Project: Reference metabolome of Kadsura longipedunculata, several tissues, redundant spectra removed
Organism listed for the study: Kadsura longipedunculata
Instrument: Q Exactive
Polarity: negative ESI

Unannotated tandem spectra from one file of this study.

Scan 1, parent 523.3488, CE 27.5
# M/Z	Relative intensity
523.3488	1000
475.1775	26
361.2957	194
359.2801	22
161.0446	23
159.0288	24
135.0441	25
113.0233	77
111.0076	41
101.0232	188
99.0076	43
89.0233	24
87.0076	23
85.0282	147
83.0126	56
75.0074	45
73.0281	79
71.0125	226
61.9870	87
59.0125	124
57.0332	47
55.0176	26

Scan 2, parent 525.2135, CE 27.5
# M/Z	Relative intensity
525.2137	59
478.1959	90
477.1919	485
462.1688	83
343.1186	181
326.1156	175
314.1118	124
313.1080	1000
311.0927	53
299.0881	52
298.0845	447
297.0768	80
283.0611	164
265.0502	195
255.0658	103
240.0423	437
237.0552	94
181.0862	267
166.0627	540
165.0550	52
135.0441	71
121.0285	144

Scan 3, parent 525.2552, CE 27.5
# M/Z	Relative intensity
465.2339	219
333.1908	140
191.0554	408
179.0555	293
173.0453	42
161.0450	67
155.1069	41
149.0448	513
143.0344	53
135.0442	43
131.0341	428
119.0339	161
113.0233	174
101.0233	355
96.9590	71
89.0232	743
85.0282	94
73.0283	56
72.9919	42
71.0125	515
61.9870	41
59.0125	1000

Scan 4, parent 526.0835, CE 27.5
# M/Z	Relative intensity
464.0933	120
463.0879	1000
301.0339	275
300.0273	506
272.0269	39
271.0236	236
255.0293	114
243.0295	47
151.0023	41
61.9869	100

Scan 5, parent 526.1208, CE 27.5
# M/Z	Relative intensity
463.1279	57
301.0718	94
165.0188	59
135.0443	99
61.9871	1000

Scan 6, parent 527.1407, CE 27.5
# M/Z	Relative intensity
527.1411	75
353.0873	33
192.0589	47
191.0555	1000
179.0341	82
173.0449	40
161.0236	57
135.0442	178
93.0334	84
85.0283	111

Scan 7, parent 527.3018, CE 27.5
# M/Z	Relative intensity
291.1965	955
242.1572	540
211.1353	561
191.0561	538
133.0995	508
80.9639	1000
64.0604	421
59.0125	494

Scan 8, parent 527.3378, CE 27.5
# M/Z	Relative intensity
527.3376	1000
468.3194	195
467.3165	893
383.2947	40
99.0440	172
59.0125	235

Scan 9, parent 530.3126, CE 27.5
# M/Z	Relative intensity
484.4930	114
322.2866	122
238.8211	119
188.1523	103
61.9871	1000

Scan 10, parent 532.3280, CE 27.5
# M/Z	Relative intensity
518.1973	712
503.4262	186
473.1986	284
459.1805	1000
355.2755	177
71.0187	387
61.9871	979
51.0213	169

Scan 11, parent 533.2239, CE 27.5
# M/Z	Relative intensity
371.2440	367
327.2539	132
191.0555	173
179.1071	471
173.0453	54
149.0444	102
133.0496	57
131.0341	334
125.0236	85
113.0232	190
109.0284	56
101.0233	328
99.0075	55
96.9590	98
89.0232	370
87.0075	65
85.0284	125
73.0282	148
72.9918	61
71.0126	614
61.9871	165
59.0125	1000

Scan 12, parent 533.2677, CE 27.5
# M/Z	Relative intensity
533.2679	290
498.2933	188
497.2908	1000
453.3000	156
395.2603	78
377.2474	85
376.1899	84
358.1812	80
345.2036	86
344.1994	701
143.1069	99
129.8588	62
107.9969	72
83.9153	66
61.9871	81
59.0124	213

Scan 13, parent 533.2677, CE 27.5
# M/Z	Relative intensity
487.2508	443
448.1373	1000
439.2487	378
380.1603	368
308.2319	387
219.9241	342
191.0551	459
163.2071	398
132.9019	342
102.9936	406
96.9587	364
87.0074	501
78.9577	634
61.9869	533
59.0126	899

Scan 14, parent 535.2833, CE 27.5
# M/Z	Relative intensity
535.2825	1000
499.3107	117
239.1347	91
232.2527	93
187.0266	107
152.9948	254
122.9873	84
61.9869	126
59.0123	178

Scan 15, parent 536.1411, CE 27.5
# M/Z	Relative intensity
61.9870	1000

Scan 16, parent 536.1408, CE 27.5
# M/Z	Relative intensity
473.1464	76
375.2752	444
374.2637	94
373.2595	171
357.2646	306
355.2505	71
325.0933	116
265.0718	324
235.0611	183
205.0501	219
163.0393	264
161.0600	161
149.0230	94
145.0287	326
119.0492	151
101.0232	129
89.0233	150
85.0283	82
73.0282	66
71.0126	197
61.9870	1000
59.0125	361

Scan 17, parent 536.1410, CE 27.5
# M/Z	Relative intensity
507.2022	46
473.1454	103
375.2754	245
373.2587	79
357.2645	158
325.0924	147
265.0717	347
235.0609	203
205.0501	179
177.0548	68
163.0392	241
161.0596	104
149.0231	72
145.0286	332
133.0652	49
119.0491	186
101.0231	80
89.0232	90
85.0282	46
71.0125	148
61.9870	1000
59.0125	189

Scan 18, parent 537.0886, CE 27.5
# M/Z	Relative intensity
519.1859	55
507.1877	104
448.0962	97
447.0933	624
301.0349	379
300.0274	478
271.0251	212
255.0301	105
179.0705	113
178.9980	37
164.0469	38
161.0600	36
151.0028	76
146.0364	73
101.0232	50
89.0231	69
88.9868	1000
71.0127	65
60.9918	178
59.0125	113

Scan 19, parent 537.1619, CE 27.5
# M/Z	Relative intensity
429.1035	61
375.2754	37
154.0219	39
153.0185	1000
135.0079	373
109.0284	257
91.0178	121
89.0233	44
71.0125	47
65.0384	35
59.0125	56

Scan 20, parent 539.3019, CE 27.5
# M/Z	Relative intensity
479.2795	84
435.2916	58
59.0126	1000

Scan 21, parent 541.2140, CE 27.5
# M/Z	Relative intensity
380.1644	75
379.1601	446
379.1129	71
305.0671	61
218.1107	66
217.1076	1000
199.0964	214
191.0553	234
179.0551	76
155.1070	563
143.0703	675
125.0594	85
119.0338	63
113.0234	73
101.0230	129
97.0648	60
96.9592	210
89.0232	243
79.9562	91
73.0281	208
71.0126	202
59.0126	211

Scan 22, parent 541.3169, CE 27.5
# M/Z	Relative intensity
59.0125	1000

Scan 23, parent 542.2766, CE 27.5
# M/Z	Relative intensity
61.9871	1000

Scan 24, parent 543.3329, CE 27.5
# M/Z	Relative intensity
543.3347	55
483.3128	58
59.0125	1000

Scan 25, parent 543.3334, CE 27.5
# M/Z	Relative intensity
61.9871	52
59.0126	1000

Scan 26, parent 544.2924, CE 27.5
# M/Z	Relative intensity
61.9871	1000
61.0168	32
60.0160	41
59.0126	230

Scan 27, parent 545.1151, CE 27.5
# M/Z	Relative intensity
353.0887	108
203.0554	60
192.0585	37
191.0555	1000
93.0332	67
85.0283	83

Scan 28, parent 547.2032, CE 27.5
# M/Z	Relative intensity
355.0835	79
245.0456	36
223.0972	126
192.0591	41
191.0553	1000
179.1068	128
175.0247	75
173.0450	62
135.0442	134
109.0283	54
101.0234	42
96.9591	53
93.0332	66
89.0232	55
87.0075	50
85.0282	107
71.0125	76
59.0126	93

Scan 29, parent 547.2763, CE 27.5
# M/Z	Relative intensity
487.2552	166
356.2154	110
355.2126	1000
161.0445	226
159.0288	36
131.0340	472
113.0233	174
101.0233	414
99.0077	75
96.9587	44
89.0231	66
85.0283	243
83.0126	79
75.0076	75
73.0282	171
72.9918	31
71.0126	407
61.9870	62
59.0125	707
57.0331	33
55.0175	33

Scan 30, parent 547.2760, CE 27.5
# M/Z	Relative intensity
487.2550	150
356.2153	63
355.2126	583
191.0556	203
179.0549	61
161.0446	202
159.0286	38
149.0447	333
143.0337	40
131.0340	520
119.0339	134
113.0234	200
101.0232	428
99.0075	77
96.9589	63
89.0232	427
85.0282	210
83.0126	76
73.0283	150
71.0125	546
61.9871	98
59.0125	1000

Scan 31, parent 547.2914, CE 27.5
# M/Z	Relative intensity
547.2914	1000
489.2497	28
317.1757	70
311.2215	24
293.2108	16
109.0648	98
96.9589	23
85.0281	54
83.0490	42
75.0075	522
72.9918	85
61.9869	20
59.0124	36
57.0334	17

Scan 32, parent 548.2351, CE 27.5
# M/Z	Relative intensity
399.2391	46
161.0444	37
113.0234	37
101.0233	70
89.0230	40
73.0282	32
71.0124	82
61.9870	1000
59.0125	394

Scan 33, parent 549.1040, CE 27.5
# M/Z	Relative intensity
549.1039	289
165.0185	564
122.0318	40
121.0285	1000

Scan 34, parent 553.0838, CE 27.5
# M/Z	Relative intensity
464.0898	150
463.0885	1000
302.0405	46
301.0346	425
300.0279	762
271.0248	468
255.0293	173
243.0299	84
191.0554	52
178.9974	44
151.0027	108
135.0442	39
109.0285	57
101.0230	66
96.9590	93
89.0235	49
88.9868	855
71.0334	59
71.0126	65
61.9871	136
60.9918	204
59.0125	42

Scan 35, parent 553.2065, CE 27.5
# M/Z	Relative intensity
553.2067	1000
391.1407	80
373.0948	160
343.1192	119
335.2782	83
195.0650	126
191.0556	176
165.0549	95
150.0316	137
138.0154	66
135.0435	93
111.0442	99
101.0232	107
96.9688	67
96.9588	180
89.0232	179
71.0126	152
61.9869	80
59.0125	217

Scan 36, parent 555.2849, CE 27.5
# M/Z	Relative intensity
555.2848	1000
299.0447	31
255.2338	34
225.0073	161
206.9962	24
182.9965	19
164.9858	105
152.9857	62
148.9908	56
134.9750	46
125.0237	25
122.9750	45
106.9796	31
101.0234	27
94.9797	145
87.0076	19
85.0284	26
80.9640	606
79.9561	88
78.9847	53
73.0284	20
71.0126	61

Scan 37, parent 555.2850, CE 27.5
# M/Z	Relative intensity
555.2848	1000
299.0445	33
255.2323	23
225.0069	181
206.9966	27
164.9855	139
152.9855	60
148.9909	66
134.9748	30
125.0232	29
122.9746	37
106.9799	27
101.0234	22
94.9797	165
87.0074	30
85.0283	40
80.9640	713
79.9561	105
78.9848	63
73.0282	22
71.0126	90

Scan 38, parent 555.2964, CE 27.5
# M/Z	Relative intensity
59.0125	1000

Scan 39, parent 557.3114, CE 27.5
# M/Z	Relative intensity
75.0075	1000

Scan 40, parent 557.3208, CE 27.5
# M/Z	Relative intensity
61.9870	1000

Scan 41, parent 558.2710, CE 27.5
# M/Z	Relative intensity
61.9871	1000
59.0125	85

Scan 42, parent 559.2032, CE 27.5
# M/Z	Relative intensity
122.0317	35
121.0285	1000
59.0125	89

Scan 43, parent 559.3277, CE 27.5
# M/Z	Relative intensity
499.3068	173
481.2961	105
59.0125	1000

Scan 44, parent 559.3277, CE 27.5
# M/Z	Relative intensity
59.0125	1000

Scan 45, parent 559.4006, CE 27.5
# M/Z	Relative intensity
463.3401	111
462.3344	729
461.3278	503
196.0371	204
165.0531	97
164.0470	691
163.0387	92
137.0599	49
136.0519	44
135.0443	69
97.0647	1000

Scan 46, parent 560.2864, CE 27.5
# M/Z	Relative intensity
497.2895	53
61.9870	1000

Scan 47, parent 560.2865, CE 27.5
# M/Z	Relative intensity
518.3207	80
500.3076	98
191.0559	35
96.9589	48
61.9870	1000
61.0167	52
60.0157	68
59.0125	444

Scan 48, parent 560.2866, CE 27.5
# M/Z	Relative intensity
61.9870	1000

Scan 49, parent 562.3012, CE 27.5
# M/Z	Relative intensity
365.2695	51
61.9870	1000

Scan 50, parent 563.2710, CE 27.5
# M/Z	Relative intensity
504.2522	89
503.2503	470
372.2099	90
371.2075	992
306.0762	38
191.0564	77
161.0448	163
143.0339	53
131.0340	409
119.0340	112
113.0234	235
101.0233	440
99.0074	49
96.9591	102
89.0232	356
85.0283	247
83.0127	56
73.0282	115
72.9919	44
71.0126	491
61.9871	245
59.0126	1000

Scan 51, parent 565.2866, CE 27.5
# M/Z	Relative intensity
506.2685	62
505.2656	519
374.2272	60
373.2227	444
361.1663	209
301.0322	162
300.0274	1000
283.1086	76
272.0290	57
271.0249	528
255.0295	236
243.0298	92
227.0703	125
161.0446	117
131.0339	166
113.0233	137
101.0233	254
89.0231	84
85.0282	149
73.0282	125
71.0126	303
59.0125	313

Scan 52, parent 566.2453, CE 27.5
# M/Z	Relative intensity
459.2594	34
417.2497	102
399.2382	110
113.0234	39
101.0234	43
89.0233	37
71.0125	66
61.9870	1000
59.0125	633

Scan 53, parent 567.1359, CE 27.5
# M/Z	Relative intensity
567.1356	1000
447.1144	145
429.1046	71
163.0394	35
153.0177	51
152.0107	814
138.0267	27
137.0235	581
109.0291	66
108.0206	421
93.0334	436
71.0127	35
61.9871	46

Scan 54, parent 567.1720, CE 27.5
# M/Z	Relative intensity
567.1714	297
419.1197	33
341.1395	90
326.1158	67
311.0925	72
274.0801	84
273.0768	1000
179.0342	83
168.0373	41
167.0341	892
149.0234	32
125.0234	315
123.0441	296
119.0492	97
119.0340	44
101.0232	39
93.0332	66
89.0232	132
83.0125	41
81.0333	95
71.0126	87
59.0125	115

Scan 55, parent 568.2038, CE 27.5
# M/Z	Relative intensity
61.9870	1000

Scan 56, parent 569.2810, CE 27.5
# M/Z	Relative intensity
509.2614	67
377.2176	162
161.0444	33
131.0338	67
113.0236	35
101.0233	60
96.9588	48
87.0439	1000
85.0281	40
73.0282	32
71.0125	79
61.9870	184
59.0126	180

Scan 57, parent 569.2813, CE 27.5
# M/Z	Relative intensity
509.2585	52
421.2092	35
377.2184	102
131.0340	40
87.0439	1000
71.0125	32
61.9870	188
59.0125	127

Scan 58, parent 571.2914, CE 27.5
# M/Z	Relative intensity
529.2803	37
467.2794	42
449.2704	37
351.1972	33
209.1178	213
59.0125	1000

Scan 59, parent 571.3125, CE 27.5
# M/Z	Relative intensity
467.2811	47
227.1281	56
210.1208	36
209.1177	523
171.1018	32
75.0073	40
59.0125	1000

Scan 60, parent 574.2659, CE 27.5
# M/Z	Relative intensity
61.9870	1000
59.0125	65

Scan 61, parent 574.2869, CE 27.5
# M/Z	Relative intensity
61.9871	1000
59.0125	38

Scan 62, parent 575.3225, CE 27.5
# M/Z	Relative intensity
516.3042	67
515.3015	409
59.0125	1000
57.0332	35

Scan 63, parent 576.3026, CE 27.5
# M/Z	Relative intensity
80.9639	40
61.9871	1000
